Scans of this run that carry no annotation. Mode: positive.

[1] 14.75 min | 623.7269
weak (<25%): 273.029	327.147	344.114	345.038	399.260	400.234	415.230	493.298	579.353. strong (>25%): 343.129.

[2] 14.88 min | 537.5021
weak (<25%): 197.100	213.043	215.045	253.084	256.131	433.317	491.351	492.311	519.397. strong (>25%): 255.106.

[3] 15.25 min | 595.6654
weak (<25%): 213.102	256.116	271.113	312.202	314.152	315.183	327.057	328.149. strong (>25%): 255.094	313.156.

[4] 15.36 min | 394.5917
weak (<25%): 119.121	135.095	267.132	268.222	269.077	282.175	324.253. strong (>25%): 134.098	322.245	323.234.

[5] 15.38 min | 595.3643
weak (<25%): 199.013	231.063	260.013	293.053	311.094. strong (>25%): 259.052	313.205	327.138	441.281	561.326.

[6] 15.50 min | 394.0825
weak (<25%): 199.063	211.090	251.135	253.116	267.162	309.148	323.257	335.213. strong (>25%): 268.141	269.148.

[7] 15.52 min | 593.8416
weak (<25%): 198.998	231.076	255.116	313.173	328.135	333.054	441.330	561.310. strong (>25%): 259.079	327.100.

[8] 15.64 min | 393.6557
weak (<25%): 134.106	199.056	211.047	251.132	283.199	335.240	336.339. strong (>25%): 267.160	268.155	269.139.

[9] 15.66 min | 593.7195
weak (<25%): 260.099	293.082	311.109	313.154	327.106	336.276	577.116. strong (>25%): 259.016	447.308	535.359.

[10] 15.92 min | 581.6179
weak (<25%): 300.073	301.135	327.167	547.510	548.426. strong (>25%): 299.088.

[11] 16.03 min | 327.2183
weak (<25%): 131.099	187.143	191.012	246.003	295.062	313.105. strong (>25%): 186.231	199.020	230.003	231.046.

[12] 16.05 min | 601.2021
weak (<25%): 320.188	349.150. strong (>25%): 319.198	599.225.

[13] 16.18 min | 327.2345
weak (<25%): 131.069	187.164	200.037	229.068	295.101	313.146. strong (>25%): 186.186	199.013	230.057	231.066.

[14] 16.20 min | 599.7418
weak (<25%): 255.148	271.165	317.223	555.194	581.333. strong (>25%): 313.160	314.202	319.162	320.221	511.361.

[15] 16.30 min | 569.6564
weak (<25%): 199.034	230.998	260.025	293.099	311.112	328.133	417.296	537.319. strong (>25%): 259.075	327.120.

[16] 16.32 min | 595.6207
weak (<25%): 198.975	260.067	311.131	443.285	548.120	548.379	563.339. strong (>25%): 259.022	327.072	547.319.

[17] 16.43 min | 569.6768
weak (<25%): 198.938	231.004	245.011	260.059	293.091	311.047	417.245	537.325. strong (>25%): 259.042	327.125.

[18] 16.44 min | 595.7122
weak (<25%): 245.086	260.026	311.017	328.052	344.125	548.774	563.374. strong (>25%): 198.999	259.015	327.138.

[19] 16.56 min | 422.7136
weak (<25%): 135.089	148.110	296.209	322.260	338.230	350.235	351.240. strong (>25%): 134.099	336.245	337.251.

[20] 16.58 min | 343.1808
weak (<25%): 152.970	191.021	199.982	230.093	232.061	312.037	316.222. strong (>25%): 198.994	231.070	311.054.

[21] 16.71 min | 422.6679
weak (<25%): 134.091	148.079	296.207	322.235	323.242	338.181	350.278	351.295. strong (>25%): 336.259	337.239.

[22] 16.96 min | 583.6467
weak (<25%): 300.096	328.109	329.174	371.165. strong (>25%): 299.092	327.129.

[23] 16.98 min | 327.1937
weak (<25%): 187.237	191.034	213.054	245.982. strong (>25%): 131.094	186.211	199.027	230.042	231.058	295.069.

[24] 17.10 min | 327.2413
weak (<25%): 131.086	191.078	229.051	232.064	246.120	310.324. strong (>25%): 199.011	229.991	231.046	295.077.

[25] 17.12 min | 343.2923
weak (<25%): 152.993	186.221	200.025	244.122	283.180	297.264	315.158. strong (>25%): 199.049	231.078	311.069.

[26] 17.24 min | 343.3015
weak (<25%): 186.170	200.014	230.039	232.009	243.205	298.354	315.106. strong (>25%): 199.000	231.047	311.029.

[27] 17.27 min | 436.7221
weak (<25%): 148.142	195.057	322.204	337.237	364.227	391.315. strong (>25%): 134.109	336.269	350.294	351.301.

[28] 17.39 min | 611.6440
weak (<25%): 258.104	328.069	330.208	343.167	356.017	579.191. strong (>25%): 259.060	327.103	329.118	355.012.

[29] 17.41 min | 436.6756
weak (<25%): 148.097	162.174	195.078	337.225	338.338	364.259. strong (>25%): 134.115	336.247	350.252	351.220.

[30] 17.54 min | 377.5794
weak (<25%): 223.089	252.129	253.107	279.197	283.225	294.105	307.199	308.180. strong (>25%): 251.125	293.202.

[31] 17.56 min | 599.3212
weak (<25%): 319.185	329.041	371.138	379.333	380.352	405.250	511.393	555.284. strong (>25%): 327.122	328.161.

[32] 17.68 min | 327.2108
weak (<25%): 131.153	187.217	191.128	228.958	231.993. strong (>25%): 186.229	199.048	230.081	231.017	295.079.

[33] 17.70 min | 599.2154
weak (<25%): 328.144	371.146	380.211	555.294	579.536	580.272	581.226. strong (>25%): 327.140	379.267	599.219.

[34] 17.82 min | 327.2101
weak (<25%): 131.068	187.222	191.003	230.004	232.104	264.047	295.050. strong (>25%): 186.190	199.031	231.056.

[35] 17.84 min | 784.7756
strong (>25%): 502.389	504.396	522.406	602.516	603.599	677.412	721.536	722.530	763.490	779.809.

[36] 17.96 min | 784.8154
strong (>25%): 502.386	522.363	667.299	747.288	758.773	765.171	765.343	767.684	773.647	775.680.

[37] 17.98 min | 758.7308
weak (<25%): 739.432	740.346. strong (>25%): 502.319	664.360	665.198	665.427	666.429	710.321	711.267	738.672.

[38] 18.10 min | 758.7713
strong (>25%): 448.991	480.301	489.362	502.930	533.203	664.301	665.171	666.416	738.314	745.491.

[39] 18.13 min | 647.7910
weak (<25%): 235.040	329.193	347.122	535.279	592.408	628.985	630.260. strong (>25%): 385.213	441.260	591.362.

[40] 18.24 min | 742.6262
weak (<25%): 599.435	600.448. strong (>25%): 601.475	602.463.

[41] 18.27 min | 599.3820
weak (<25%): 245.116	334.145	339.382	380.303	516.961	538.414	555.182	563.148	580.480. strong (>25%): 379.227.

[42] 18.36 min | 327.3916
weak (<25%): 109.147	187.241	271.178	295.122	308.076	309.093. strong (>25%): 159.099	186.163	199.014	231.011.

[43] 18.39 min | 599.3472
weak (<25%): 380.255	433.023	454.772	463.523	537.268	555.109	580.643	581.409. strong (>25%): 379.346	577.703.

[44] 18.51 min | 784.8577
strong (>25%): 352.230	593.868	684.138	685.454	708.772	722.835	733.453	740.092	747.198	765.898.

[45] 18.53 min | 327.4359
weak (<25%): 131.006	186.185	215.115	283.184	300.053	303.928. strong (>25%): 198.980	229.921	230.951	295.141.

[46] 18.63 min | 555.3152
strong (>25%): 361.810	362.824	422.084	455.127	494.145	496.773	515.753	532.952	537.636	552.696.

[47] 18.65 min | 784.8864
weak (<25%): 508.711	580.115	614.510	652.875	658.661	722.866	725.616. strong (>25%): 593.942	657.557	739.460.

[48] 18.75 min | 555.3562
strong (>25%): 361.877	362.838	455.320	492.556	493.278	493.866	495.968	509.796	511.182	516.801.

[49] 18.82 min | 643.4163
strong (>25%): 437.679	550.873	555.063	579.148	595.817	599.343	600.318	601.291	603.585	621.051.

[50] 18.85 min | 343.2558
weak (<25%): 186.221	191.022	244.084	283.094	310.963	315.897	326.100. strong (>25%): 199.021	231.018	244.893.

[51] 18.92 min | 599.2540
strong (>25%): 288.087	404.241	523.042	524.492	536.795	538.992	552.097	554.917	555.233	556.280.

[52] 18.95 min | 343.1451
weak (<25%): 153.046	188.959	199.930	315.082	325.990	334.928. strong (>25%): 198.999	230.998	244.969	311.127.

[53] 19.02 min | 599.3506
strong (>25%): 467.092	475.085	511.084	534.823	537.253	555.149	555.895	557.931	577.788	580.929.

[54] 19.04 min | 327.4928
strong (>25%): 131.090	191.022	192.008	198.982	229.221	231.076	253.115	295.096	308.163	309.000.

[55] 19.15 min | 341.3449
strong (>25%): 111.107	112.092	135.022	139.115	203.084	243.084	265.144	285.078	323.303	324.209.

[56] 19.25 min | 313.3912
strong (>25%): 111.084	165.209	191.021	205.022	239.178	253.209	257.248	258.270	294.241	295.078.

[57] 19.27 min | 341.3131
strong (>25%): 111.039	121.143	124.115	133.116	135.022	149.147	248.116	285.272	322.210	323.053.

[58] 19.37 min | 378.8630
strong (>25%): 141.042	145.079	157.002	211.068	253.156	309.212	310.084	332.080	337.152	360.974.

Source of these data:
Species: Fungi
Acquired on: amaZon X
Preparation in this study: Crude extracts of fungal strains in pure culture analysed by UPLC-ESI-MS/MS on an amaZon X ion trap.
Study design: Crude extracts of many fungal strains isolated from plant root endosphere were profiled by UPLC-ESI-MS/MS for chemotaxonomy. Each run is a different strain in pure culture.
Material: crude extract of pure fungal culture
Setting: root endosphere isolate
Method: UPLC-ESI-MS/MS, amaZon X
Dataset: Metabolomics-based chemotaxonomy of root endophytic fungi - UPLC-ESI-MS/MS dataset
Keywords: Endophytes, Fungi
Repository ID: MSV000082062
